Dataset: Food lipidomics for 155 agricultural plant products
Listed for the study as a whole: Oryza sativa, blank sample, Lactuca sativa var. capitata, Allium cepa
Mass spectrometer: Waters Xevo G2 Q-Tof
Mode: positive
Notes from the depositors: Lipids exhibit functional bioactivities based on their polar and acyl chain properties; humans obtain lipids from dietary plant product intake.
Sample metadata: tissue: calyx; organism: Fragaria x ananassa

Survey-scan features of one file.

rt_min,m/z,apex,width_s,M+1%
11.18,945.874,4.3e2,3,-
11.19,746.772,6.9e2,4,-
11.19,918.909,5.6e2,2,-
11.19,199.168,5.2e2,3,-
11.19,945.830,3.6e2,2,-
11.20,983.959,4.9e2,5,-
11.20,965.937,3.9e2,3,-
11.20,872.581,8.5e2,5,-
11.20,171.154,5.7e2,2,-
11.21,945.844,4.2e2,3,-
11.21,409.381,3.9e2,2,-
11.21,981.936,8.3e2,2,-
11.21,982.927,7.6e2,2,-
11.21,954.913,4.0e2,2,-
11.22,147.931,1.1e3,8,-
11.22,155.118,5.4e2,8,-
11.22,183.149,4.3e2,2,-
11.22,338.343,4.7e2,2,-
11.23,968.936,4.2e2,2,74
11.23,982.950,1.2e3,4,-
11.24,1068.018,7.0e2,2,-
11.24,427.376,5.8e2,5,-
11.24,841.836,4.0e2,5,-
11.25,183.155,3.8e2,3,-
11.25,746.772,3.7e2,2,-
11.25,964.926,4.5e2,5,-
11.25,207.154,3.3e2,2,-
11.25,149.026,7.6e2,2,-
11.25,128.106,6.3e2,2,-
11.25,1069.027,3.8e2,1,-
11.26,983.947,5.7e2,4,-
11.26,815.663,3.9e2,3,-
11.27,171.145,4.5e2,2,-
11.28,391.281,1.5e3,6,-
11.28,409.387,4.4e2,3,-
11.29,871.569,9.3e2,2,69
11.29,183.150,4.4e2,6,-
11.29,409.368,4.1e2,2,-
11.29,808.793,3.7e2,3,-
11.31,167.039,4.1e2,2,-
11.31,111.095,3.2e2,1,-
11.32,139.120,6.0e2,1,-
11.32,929.903,5.0e2,2,-
11.32,338.337,4.6e2,2,-
11.32,450.353,6.0e2,2,-
11.32,142.124,3.6e2,2,-
11.33,171.149,6.0e2,2,-
11.33,392.289,4.8e2,6,-
11.33,151.120,9.0e2,3,-
11.34,964.892,4.1e2,3,-
11.34,872.559,5.2e2,3,-
11.34,167.034,4.2e2,11,-
11.35,942.903,3.9e2,2,-
11.35,139.124,3.3e2,4,-
11.38,871.578,8.4e2,3,78
11.38,129.103,6.6e2,9,-
11.39,188.958,7.3e2,3,-
11.39,207.159,5.1e2,2,-
11.39,409.385,4.0e2,3,-
11.40,391.289,1.2e3,4,-
11.40,111.094,4.7e2,3,-
11.40,815.665,3.6e2,7,-
11.40,128.107,5.0e2,8,-
11.40,392.285,4.8e2,2,-
11.40,427.375,4.7e2,4,-
11.41,932.918,7.3e2,2,44
11.42,919.916,4.1e2,2,-
11.42,895.838,3.8e2,2,-
11.42,128.102,3.6e2,2,-
11.42,279.159,3.4e2,7,-
11.43,147.932,8.5e2,10,-
11.43,125.109,3.4e2,2,-
11.44,151.125,3.3e2,4,-
11.44,1196.128,5.8e2,3,-
11.44,183.143,4.7e2,3,-
11.45,871.576,1.3e3,2,-
11.45,409.380,5.1e2,4,-
11.45,114.093,4.1e2,3,-
11.45,301.212,3.4e2,3,-
11.46,1195.130,5.7e2,3,-
11.46,872.567,5.5e2,2,-
11.46,301.219,4.8e2,3,-
11.46,167.031,3.8e2,2,-
11.47,892.895,8.1e2,6,-
11.47,147.936,5.1e2,2,-
11.47,931.897,7.4e2,3,-
11.47,1276.099,4.6e2,5,-
11.47,392.285,3.7e2,2,-
11.47,536.433,3.4e2,3,-
11.48,932.939,5.3e2,5,-
11.48,1196.103,6.8e2,1,-
11.48,190.959,6.6e2,10,-
11.49,391.282,1.5e3,18,-
11.50,171.146,4.4e2,2,-
11.50,139.125,3.8e2,7,-
11.51,955.923,6.2e2,6,-
11.51,111.089,5.6e2,4,-
11.51,893.905,3.3e2,2,-
11.51,427.376,4.2e2,2,-
11.52,409.386,4.5e2,3,-
11.52,188.958,7.6e2,9,-
11.53,155.117,4.4e2,1,-
11.53,392.284,4.0e2,4,-
11.53,151.121,3.9e2,6,-
11.53,815.641,3.8e2,2,-
11.53,871.594,6.4e2,2,-
11.53,183.150,4.9e2,5,-
11.54,871.574,7.0e2,4,-
11.54,954.925,1.1e3,3,-
11.54,188.961,8.4e2,4,-
11.55,118.087,3.6e2,1,-
11.55,998.944,3.6e2,2,-
11.57,1276.109,4.6e2,3,-
11.58,872.563,9.0e2,2,-
11.58,147.931,8.7e2,10,-
11.59,813.798,3.3e2,1,-
11.60,748.785,4.3e2,2,-
11.60,409.377,3.4e2,4,-
11.60,170.126,9.2e2,2,-
11.60,722.776,3.7e2,2,-
11.60,156.139,3.3e2,3,-
11.61,139.121,4.0e2,5,-
11.61,125.106,5.0e2,2,-
11.62,954.903,3.5e2,2,-
11.62,155.117,3.3e2,4,-
11.62,183.152,3.9e2,2,-
11.62,171.148,3.6e2,8,-
11.63,111.091,5.1e2,1,-
11.63,392.283,4.3e2,5,-
11.63,871.596,3.8e2,2,-
11.64,871.558,6.3e2,4,-
11.65,301.216,3.7e2,2,-
11.65,111.093,4.8e2,2,-
11.66,149.931,1.0e3,8,-
11.66,171.145,8.6e2,1,-
11.66,151.116,3.3e2,1,-
11.67,169.127,5.8e2,2,-
11.67,748.783,4.4e2,5,-
11.67,149.023,9.9e2,13,-
11.67,125.108,6.0e2,3,-
11.67,301.212,5.8e2,2,-
11.67,872.576,5.7e2,4,-
11.67,128.107,5.6e2,8,-
11.69,748.793,5.5e2,6,-
11.71,170.133,8.5e2,6,-
11.71,869.856,6.5e2,2,-
11.71,392.290,3.5e2,4,-
11.72,183.147,5.6e2,3,-
11.72,871.521,4.3e2,2,-
11.72,904.920,3.6e2,2,-
11.72,171.149,3.5e2,4,-
11.72,114.091,3.7e2,3,-
11.73,170.129,1.0e3,16,-
11.73,301.216,3.6e2,3,-
11.73,427.371,5.1e2,3,-
11.74,871.581,6.5e2,3,-
11.74,128.109,6.2e2,8,-
11.74,114.093,4.2e2,2,-
11.76,167.037,4.3e2,2,-
11.76,155.118,4.2e2,6,-
11.76,872.543,3.4e2,2,-
11.76,279.153,4.0e2,2,-
11.77,190.956,8.8e2,19,-
11.78,946.929,5.8e2,2,-
11.78,151.127,3.5e2,2,-
11.79,904.862,8.2e2,3,-
11.79,946.958,5.3e2,2,-
11.80,906.901,5.5e2,3,-
11.81,183.148,4.0e2,2,-
11.81,167.035,3.3e2,5,-
11.82,905.909,1.1e3,4,-
11.82,392.280,4.3e2,2,-
11.82,207.159,3.5e2,3,-
11.82,279.159,3.2e2,2,-
11.82,871.570,6.4e2,2,85
11.83,170.131,1.0e3,4,-
11.83,167.031,4.6e2,3,-
11.83,111.092,6.0e2,2,-
11.83,427.381,4.9e2,3,-
11.83,149.933,7.6e2,2,-
11.83,151.122,3.9e2,3,-
11.84,183.152,4.4e2,1,-
11.84,427.372,3.8e2,4,-
11.84,129.103,3.3e2,4,-
11.84,427.364,4.7e2,1,-
11.84,139.122,4.6e2,6,-
11.85,149.021,9.6e2,2,-
11.86,171.133,5.0e2,1,-
11.86,969.934,3.7e2,1,-
11.86,391.285,1.5e3,3,-
11.86,301.217,4.3e2,4,-
11.86,129.105,4.0e2,3,-
11.88,155.121,3.7e2,2,-
11.88,904.884,3.6e2,3,-
11.88,209.081,3.3e2,2,-
11.89,170.126,1.2e3,2,-
11.89,151.124,5.2e2,1,-
11.89,427.379,4.2e2,2,45
11.89,149.025,8.0e2,6,-
11.90,171.148,5.3e2,10,-
